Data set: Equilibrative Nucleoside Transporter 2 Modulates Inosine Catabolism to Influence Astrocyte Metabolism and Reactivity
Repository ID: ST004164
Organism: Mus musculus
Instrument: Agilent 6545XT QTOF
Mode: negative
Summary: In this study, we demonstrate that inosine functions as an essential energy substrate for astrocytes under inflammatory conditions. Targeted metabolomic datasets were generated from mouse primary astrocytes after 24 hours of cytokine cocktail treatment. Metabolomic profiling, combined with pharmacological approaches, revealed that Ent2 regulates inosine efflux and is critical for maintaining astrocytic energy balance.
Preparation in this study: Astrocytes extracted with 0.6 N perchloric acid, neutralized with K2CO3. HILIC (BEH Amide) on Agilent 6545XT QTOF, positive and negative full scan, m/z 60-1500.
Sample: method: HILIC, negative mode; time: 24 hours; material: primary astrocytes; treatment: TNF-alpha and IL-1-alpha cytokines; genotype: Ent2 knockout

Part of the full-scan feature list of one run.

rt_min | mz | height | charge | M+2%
0.13 | 98.9 | 2.2e4 | - | -
0.13 | 100.9 | 5.1e3 | - | -
0.13 | 83.0 | 1.1e3 | - | -
0.14 | 85.0 | 4.7e2 | - | -
0.37 | 117.0 | 3.6e2 | - | -
0.79 | 80.9 | 4.0e2 | - | -
0.81 | 695.3 | 9.0e2 | - | -
0.82 | 165.0 | 1.5e3 | - | -
0.82 | 91.0 | 1.1e3 | - | -
0.82 | 313.1 | 6.4e2 | - | -
0.82 | 389.3 | 9.6e4 | 1 | 1
0.82 | 59.0 | 4.8e4 | 1 | -
0.82 | 417.3 | 5.9e3 | 1 | -
0.82 | 222.9 | 2.0e3 | - | -
0.82 | 374.2 | 2.0e3 | 1 | -
0.82 | 293.2 | 1.5e3 | - | -
0.82 | 434.3 | 1.2e3 | - | -
0.83 | 265.1 | 2.6e3 | - | -
0.84 | 473.2 | 6.5e2 | - | -
0.87 | 449.9 | 6.2e2 | - | -
0.87 | 198.9 | 1.6e3 | - | -
0.87 | 219.9 | 4.2e2 | - | -
0.88 | 215.9 | 3.3e3 | - | -
0.88 | 217.9 | 2.3e3 | - | -
0.88 | 451.9 | 8.4e2 | - | -
0.88 | 102.0 | 4.3e2 | - | -
0.88 | 453.9 | 4.1e2 | - | -
0.89 | 83.0 | 1.2e5 | - | -
0.89 | 100.0 | 1.2e3 | - | -
0.90 | 283.3 | 1.1e3 | - | -
0.91 | 255.2 | 7.0e3 | - | -
0.95 | 201.0 | 1.3e3 | - | -
0.95 | 157.0 | 8.9e2 | - | -
0.95 | 119.0 | 8.0e2 | - | -
0.95 | 217.0 | 6.9e2 | - | -
0.96 | 173.0 | 5.6e2 | - | -
1.03 | 322.8 | 1.1e3 | - | -
1.07 | 336.8 | 4.5e2 | - | -
1.07 | 324.8 | 4.4e2 | - | -
1.09 | 338.8 | 5.0e2 | - | -
1.14 | 320.8 | 9.9e2 | - | -
1.21 | 217.9 | 7.5e2 | - | -
1.21 | 198.9 | 5.3e2 | - | -
1.21 | 200.9 | 4.1e2 | - | -
1.21 | 102.0 | 4.0e2 | - | -
1.21 | 220.9 | 1.3e4 | - | -
1.21 | 222.9 | 6.6e3 | - | -
1.21 | 103.0 | 2.1e3 | - | -
1.21 | 238.9 | 1.8e3 | - | -
1.21 | 224.9 | 8.8e2 | - | -
1.22 | 236.9 | 2.7e3 | - | -
1.23 | 98.9 | 2.1e6 | 1 | 30
1.23 | 85.0 | 2.9e4 | - | -
1.24 | 69.0 | 1.9e3 | - | -
1.24 | 69.0 | 3.8e2 | - | -
1.25 | 67.0 | 5.3e3 | - | -
1.25 | 114.0 | 4.7e3 | - | -
1.25 | 201.0 | 1.0e3 | - | -
1.25 | 95.0 | 6.4e2 | - | -
1.25 | 217.0 | 4.4e2 | - | -
1.26 | 57.0 | 4.1e2 | - | -
1.26 | 220.9 | 3.5e2 | - | -
1.26 | 62.0 | 6.5e3 | - | -
1.26 | 77.0 | 2.7e3 | - | -
1.26 | 249.0 | 2.1e3 | - | -
1.26 | 255.2 | 1.9e3 | 1 | -
1.26 | 59.0 | 1.6e3 | - | -
1.26 | 141.0 | 1.5e3 | - | -
1.26 | 239.0 | 9.6e2 | - | -
1.26 | 183.9 | 8.9e2 | - | -
1.26 | 283.3 | 7.8e2 | - | -
1.26 | 285.0 | 6.3e2 | - | -
1.27 | 342.0 | 1.2e3 | - | -
1.27 | 170.0 | 7.9e2 | - | -
1.28 | 146.0 | 1.2e3 | - | -
1.28 | 199.2 | 1.1e3 | - | -
1.28 | 229.0 | 1.1e3 | - | -
1.29 | 75.0 | 6.6e3 | - | -
1.29 | 500.3 | 3.8e3 | - | -
1.30 | 316.9 | 1.3e3 | - | -
1.30 | 134.0 | 1.1e3 | - | -
1.30 | 318.9 | 8.5e2 | - | -
1.37 | 242.2 | 3.6e2 | - | -
1.46 | 80.9 | 1.4e3 | - | -
1.48 | 78.9 | 1.1e3 | - | -
1.49 | 344.0 | 6.6e2 | - | -
1.49 | 208.0 | 5.2e2 | - | -
1.50 | 80.0 | 9.3e2 | - | -
1.51 | 130.0 | 2.1e3 | - | -
1.51 | 148.0 | 4.9e2 | - | -
1.51 | 71.0 | 3.7e2 | - | -
1.51 | 239.0 | 2.0e4 | 1 | 6
1.52 | 124.0 | 3.2e3 | - | -
1.62 | 269.0 | 5.7e2 | - | -
1.62 | 217.0 | 3.5e2 | - | -
1.68 | 141.0 | 1.3e3 | - | -
1.70 | 134.0 | 3.5e3 | - | -
1.76 | 121.0 | 1.5e3 | - | -
1.76 | 112.1 | 5.2e2 | - | -
1.79 | 165.0 | 5.1e2 | - | -
1.81 | 77.0 | 5.2e2 | - | -
1.81 | 93.0 | 2.5e3 | - | -
1.82 | 135.0 | 2.3e3 | - | -
1.86 | 198.0 | 4.2e3 | 1 | -
1.86 | 93.0 | 3.4e3 | - | -
1.86 | 137.0 | 1.7e3 | - | -
1.86 | 135.0 | 3.4e3 | - | -
1.86 | 166.0 | 2.4e3 | - | -
1.86 | 237.0 | 2.4e3 | - | -
1.86 | 94.9 | 1.5e3 | - | -
1.86 | 146.0 | 8.8e2 | - | -
1.86 | 257.9 | 8.4e2 | - | -
1.86 | 128.1 | 7.0e2 | - | -
1.86 | 88.0 | 5.3e2 | - | -
1.87 | 258.9 | 3.2e3 | 1 | -
1.87 | 200.0 | 1.6e3 | - | -
1.88 | 199.0 | 1.4e3 | - | -
1.88 | 181.0 | 4.0e2 | - | -
1.89 | 97.0 | 1.5e3 | - | -
2.06 | 199.0 | 8.9e2 | - | -
2.09 | 97.0 | 5.0e2 | - | -
2.10 | 258.9 | 3.8e3 | 1 | 10
2.10 | 146.0 | 1.1e3 | - | -
2.10 | 257.9 | 8.1e2 | - | -
2.10 | 203.0 | 6.0e2 | - | -
2.11 | 92.9 | 1.8e3 | - | -
2.11 | 130.9 | 5.4e2 | - | -
2.11 | 128.9 | 5.3e2 | - | -
2.11 | 232.9 | 5.3e2 | - | -
2.11 | 83.0 | 1.0e4 | - | -
2.11 | 85.0 | 3.0e3 | - | -
2.11 | 94.9 | 1.0e3 | - | -
2.12 | 98.9 | 1.6e5 | - | -
2.12 | 100.9 | 3.7e4 | - | -
2.12 | 67.0 | 5.4e2 | - | -
2.13 | 219.0 | 5.6e2 | - | -
2.13 | 175.1 | 5.1e2 | - | -
2.14 | 118.0 | 6.1e2 | - | -
2.16 | 100.0 | 6.8e2 | - | -
2.17 | 157.0 | 1.3e3 | - | -
2.17 | 164.1 | 5.4e2 | - | -
2.17 | 257.9 | 4.4e2 | - | -
2.22 | 115.0 | 1.0e3 | - | -
2.22 | 267.1 | 4.8e2 | - | -
2.23 | 187.0 | 2.7e3 | - | -
2.23 | 186.0 | 7.2e2 | - | -
2.24 | 89.0 | 2.8e3 | - | -
2.30 | 355.1 | 9.0e2 | - | -
2.34 | 260.1 | 4.0e3 | 1 | -
2.34 | 216.1 | 1.9e3 | - | -
2.34 | 159.1 | 1.3e3 | - | -
2.35 | 329.1 | 4.1e2 | - | -
2.38 | 218.1 | 1.4e3 | - | -
2.39 | 173.0 | 5.3e2 | - | -
2.40 | 130.1 | 1.5e3 | - | -
2.40 | 154.9 | 4.9e2 | - | -
2.40 | 141.0 | 4.9e2 | - | -
2.41 | 65.0 | 6.7e2 | - | -
2.42 | 201.0 | 4.4e2 | - | -
2.43 | 257.9 | 3.6e2 | - | -
2.44 | 72.0 | 1.0e3 | - | -
2.46 | 72.0 | 8.4e2 | - | -
2.46 | 160.1 | 3.8e2 | - | -
2.48 | 214.0 | 5.5e4 | 1 | 23
2.48 | 197.0 | 1.3e3 | - | -
2.48 | 117.0 | 1.0e3 | - | -
2.48 | 153.0 | 3.9e2 | - | -
2.50 | 134.1 | 7.4e2 | - | -
2.50 | 199.0 | 4.2e2 | - | -
2.52 | 151.0 | 3.7e3 | - | -
2.52 | 328.0 | 2.0e3 | - | -
2.52 | 219.0 | 3.5e2 | - | -
2.54 | 212.0 | 2.4e3 | - | -
2.55 | 93.0 | 1.6e3 | - | -
2.55 | 65.0 | 5.9e2 | - | -
2.55 | 126.0 | 5.6e2 | - | -
2.55 | 137.0 | 5.6e2 | - | -
2.55 | 82.0 | 7.0e2 | - | -
2.55 | 144.0 | 5.5e2 | - | -
2.55 | 98.0 | 4.8e2 | - | -
2.56 | 128.0 | 1.4e4 | 1 | -
2.56 | 237.1 | 4.6e3 | - | -
2.56 | 74.0 | 6.4e2 | - | -
2.57 | 146.0 | 9.9e2 | - | -
2.62 | 199.0 | 3.6e2 | - | -
2.63 | 121.0 | 4.3e3 | - | -
2.63 | 59.0 | 4.6e2 | - | -
2.65 | 165.0 | 1.4e3 | - | -
2.69 | 77.0 | 1.7e3 | - | -
2.70 | 190.0 | 4.6e2 | - | -
2.71 | 249.0 | 1.6e3 | - | -
2.73 | 146.0 | 1.3e3 | - | -
2.78 | 271.0 | 1.8e3 | - | -
2.87 | 352.1 | 2.4e3 | - | -
2.88 | 141.0 | 4.3e2 | - | -
2.90 | 180.1 | 5.3e2 | - | -
2.91 | 173.0 | 4.3e2 | - | -
2.93 | 201.0 | 1.4e3 | 1 | -
2.95 | 271.0 | 1.6e3 | - | -
2.95 | 116.1 | 6.8e2 | - | -
2.95 | 190.0 | 3.7e2 | - | -
3.00 | 237.1 | 1.2e3 | - | -
3.02 | 128.0 | 5.9e3 | - | -
3.04 | 499.0 | 4.8e2 | - | -
3.05 | 124.0 | 1.2e5 | 1 | 2
3.05 | 80.0 | 4.8e4 | 1 | 3
3.05 | 249.0 | 3.2e3 | - | -
3.06 | 146.0 | 4.7e2 | - | -
3.11 | 255.2 | 4.0e2 | - | -
3.15 | 173.0 | 5.9e2 | - | -
3.16 | 249.0 | 1.6e3 | - | -
3.16 | 181.1 | 1.1e3 | - | -
3.17 | 217.0 | 1.6e3 | - | -
3.19 | 173.0 | 1.1e3 | - | -
3.19 | 187.1 | 6.0e2 | - | -
3.23 | 154.9 | 7.6e2 | - | -
3.24 | 77.0 | 1.9e3 | - | -
3.25 | 135.0 | 9.0e2 | - | -
3.28 | 95.0 | 6.5e2 | - | -
3.29 | 119.0 | 4.2e3 | - | -
3.29 | 114.1 | 1.4e3 | - | -
3.29 | 294.9 | 9.7e2 | - | -
3.30 | 141.0 | 2.5e3 | - | -
3.30 | 392.9 | 1.8e3 | - | -
3.30 | 159.0 | 6.2e2 | - | -
3.30 | 394.9 | 5.2e2 | - | -
3.30 | 492.9 | 4.4e2 | - | -
3.30 | 742.8 | 4.3e2 | - | -
3.31 | 490.9 | 1.2e3 | - | -
3.31 | 115.0 | 1.0e3 | - | -
3.31 | 410.9 | 8.2e2 | - | -
3.32 | 310.9 | 2.1e3 | - | -
3.32 | 590.8 | 1.0e3 | - | -
3.32 | 312.9 | 5.0e2 | - | -
3.33 | 686.8 | 4.5e3 | 1 | -
3.33 | 408.9 | 3.9e3 | - | -
3.33 | 506.9 | 3.1e3 | - | -
3.33 | 508.9 | 1.0e3 | - | -
3.33 | 606.9 | 7.0e2 | - | -
3.34 | 784.8 | 3.4e3 | - | -
3.34 | 588.8 | 2.8e3 | - | -
3.34 | 688.8 | 2.0e3 | - | -
3.35 | 842.8 | 5.8e3 | - | -
3.35 | 786.8 | 1.8e3 | - | -
3.35 | 886.8 | 4.3e2 | - | -
3.35 | 980.7 | 2.6e3 | 1 | -
3.35 | 882.8 | 2.4e3 | 1 | -
3.35 | 982.7 | 2.0e3 | 1 | 28
3.35 | 604.9 | 1.8e3 | - | -
3.35 | 788.8 | 4.4e2 | - | -
3.36 | 785.8 | 4.6e2 | - | -
3.37 | 884.8 | 1.6e3 | - | -
3.37 | 1078.7 | 1.1e3 | 1 | -
3.37 | 1080.7 | 9.7e2 | - | -
3.37 | 1082.7 | 4.1e2 | - | -
3.37 | 690.8 | 4.0e2 | - | -
3.38 | 1010.8 | 3.6e2 | - | -
3.39 | 1178.7 | 6.2e2 | - | -
3.40 | 1176.7 | 5.7e2 | - | -
3.42 | 1276.7 | 4.3e2 | - | -
3.43 | 159.0 | 1.7e4 | - | -
3.43 | 257.0 | 2.3e3 | - | -
3.43 | 748.8 | 1.5e3 | - | -
3.43 | 747.9 | 1.2e3 | - | -
3.44 | 648.9 | 1.5e4 | - | -
3.45 | 157.0 | 3.8e5 | - | -
3.45 | 650.9 | 1.5e3 | - | -
3.46 | 646.9 | 4.7e4 | 1 | -
3.46 | 744.9 | 3.1e4 | - | -
3.47 | 746.8 | 1.2e4 | - | -
3.47 | 941.8 | 1.0e3 | - | -
3.48 | 59.0 | 1.7e5 | - | -
3.48 | 158.0 | 8.9e3 | - | -
3.48 | 1039.8 | 8.8e2 | - | -
3.49 | 255.0 | 2.3e4 | - | -
3.49 | 745.9 | 2.5e3 | - | -
3.49 | 943.8 | 7.1e2 | - | -
3.50 | 842.8 | 1.6e4 | 1 | -
3.52 | 1285.7 | 4.1e2 | - | -
3.53 | 256.0 | 1.1e3 | - | -
3.55 | 990.8 | 3.8e2 | - | -
3.56 | 452.9 | 1.8e4 | - | -
3.56 | 844.8 | 7.6e3 | - | -
3.56 | 942.8 | 3.9e3 | - | -
3.56 | 944.8 | 8.4e2 | - | -
3.56 | 1088.8 | 4.3e2 | - | -
3.57 | 1040.8 | 2.0e3 | 1 | -
3.57 | 1234.7 | 7.3e2 | 1 | -
3.58 | 846.8 | 1.3e3 | - | -
3.58 | 355.9 | 7.8e2 | - | -
3.58 | 160.0 | 6.5e2 | - | -
3.59 | 552.9 | 1.0e3 | - | -
3.59 | 845.8 | 9.5e2 | - | -
3.59 | 356.9 | 6.7e2 | - | -
3.59 | 1089.8 | 4.0e2 | - | -
3.59 | 453.9 | 1.2e3 | - | -
3.59 | 1138.8 | 9.7e2 | - | -
3.59 | 1236.7 | 9.7e2 | 1 | -
3.59 | 1334.7 | 5.4e2 | - | -
3.59 | 1186.7 | 4.0e2 | 1 | -
3.60 | 940.8 | 6.5e3 | - | -
3.60 | 1136.8 | 9.3e2 | 1 | -
3.60 | 1042.8 | 5.9e2 | - | -
3.61 | 352.9 | 9.9e4 | 1 | 13
3.61 | 548.9 | 4.4e4 | 1 | 24
3.62 | 450.9 | 9.6e4 | 1 | -
3.62 | 1038.8 | 2.6e3 | - | -
3.63 | 1139.8 | 3.9e2 | - | -
3.64 | 60.0 | 2.1e3 | - | -
3.64 | 454.9 | 1.1e3 | - | -
3.67 | 61.0 | 5.0e2 | - | -
3.69 | 88.0 | 9.7e2 | - | -
3.69 | 130.1 | 4.2e2 | - | -
3.72 | 964.8 | 3.9e2 | - | -
3.73 | 866.8 | 4.0e2 | - | -
3.73 | 1120.8 | 4.0e2 | - | -
3.74 | 1024.8 | 7.6e2 | - | -
3.74 | 924.8 | 1.9e3 | 1 | -
3.74 | 768.8 | 3.9e2 | - | -
3.75 | 728.9 | 7.2e3 | 1 | -
3.75 | 826.9 | 4.7e3 | 1 | -
3.75 | 1022.8 | 9.0e2 | 1 | -
3.75 | 670.8 | 4.4e2 | - | -
3.76 | 434.9 | 3.2e4 | 1 | 12
3.76 | 337.0 | 3.0e4 | 1 | 8
3.76 | 532.9 | 1.5e4 | 1 | 18
3.76 | 630.9 | 1.1e4 | 1 | 28
3.76 | 908.9 | 1.4e3 | - | -
3.77 | 239.0 | 1.7e4 | 1 | 5
3.77 | 516.9 | 1.4e4 | - | -
3.77 | 614.9 | 1.1e4 | - | -
3.77 | 712.9 | 6.4e3 | - | -
3.77 | 810.9 | 4.5e3 | - | -
3.77 | 616.9 | 2.3e3 | - | -
3.77 | 518.9 | 1.9e3 | - | -
3.77 | 812.9 | 1.5e3 | - | -
3.78 | 321.0 | 4.4e4 | 1 | 3
3.78 | 419.0 | 3.1e4 | 1 | 8
3.78 | 501.0 | 2.0e4 | 1 | 8
3.78 | 599.0 | 1.2e4 | - | -
3.78 | 681.0 | 1.0e4 | - | -
3.78 | 696.9 | 6.8e3 | - | -
3.78 | 778.9 | 6.2e3 | - | -
3.78 | 683.0 | 1.6e3 | - | -
3.79 | 403.0 | 5.9e4 | 1 | 3
3.79 | 485.0 | 4.0e4 | 1 | 4
3.79 | 665.0 | 2.0e4 | 1 | 8
3.79 | 583.0 | 1.7e4 | 1 | 9
3.79 | 763.0 | 7.3e3 | - | -
3.79 | 845.0 | 4.5e3 | - | -
3.79 | 927.0 | 2.1e3 | - | -
3.79 | 1009.0 | 1.1e3 | - | -
3.79 | 950.9 | 4.8e2 | - | -
3.79 | 928.9 | 4.7e2 | - | -
3.79 | 141.0 | 8.2e5 | 1 | -
3.79 | 223.0 | 8.5e4 | 1 | 1
3.79 | 567.0 | 3.3e4 | 1 | 5
3.79 | 747.0 | 1.4e4 | 1 | -
3.79 | 829.0 | 6.4e3 | 1 | 10
3.79 | 911.0 | 3.0e3 | 1 | 19
3.79 | 993.0 | 1.8e3 | 1 | -
3.79 | 1090.9 | 5.5e2 | - | -
3.80 | 305.0 | 1.9e5 | 1 | 1
3.80 | 649.0 | 3.9e4 | 1 | 4
3.80 | 731.0 | 3.1e4 | 1 | 5
3.80 | 97.0 | 5.3e2 | - | -
3.80 | 1157.0 | 4.9e2 | - | -
3.81 | 387.0 | 2.5e5 | 1 | 1
3.81 | 813.0 | 1.3e4 | 1 | 5
3.81 | 895.0 | 4.8e3 | 1 | 9
3.81 | 977.0 | 3.2e3 | 1 | -
3.81 | 961.0 | 1.9e3 | - | -
3.81 | 345.0 | 1.3e3 | - | -
3.81 | 1075.0 | 7.4e2 | - | -
3.81 | 1067.0 | 4.2e2 | - | -
3.82 | 469.0 | 1.3e5 | 1 | 1
3.82 | 551.0 | 7.6e4 | 1 | -
3.82 | 633.0 | 6.2e4 | 1 | 1
3.82 | 715.0 | 4.0e4 | 1 | 2
3.82 | 797.0 | 1.2e4 | 1 | -
3.82 | 879.0 | 3.9e3 | 1 | -
3.82 | 1059.0 | 1.3e3 | - | -
3.82 | 1043.0 | 6.9e2 | - | -
3.82 | 985.0 | 6.2e2 | - | -
3.82 | 1141.0 | 5.7e2 | - | -
3.82 | 903.0 | 5.2e2 | - | -
3.82 | 1018.0 | 4.2e2 | - | -
3.83 | 657.0 | 1.3e3 | - | -
3.83 | 739.0 | 1.0e3 | - | -
3.83 | 821.0 | 9.0e2 | - | -
3.83 | 919.0 | 8.3e2 | - | -
3.83 | 1001.0 | 5.7e2 | - | -
3.84 | 411.0 | 2.6e3 | - | -
3.84 | 575.0 | 1.9e3 | - | -
3.84 | 493.0 | 1.4e3 | - | -
3.84 | 673.0 | 1.3e3 | - | -
3.84 | 755.0 | 1.1e3 | - | -
3.84 | 837.0 | 1.1e3 | - | -
3.84 | 934.9 | 6.2e2 | - | -
3.84 | 509.0 | 5.3e2 | - | -
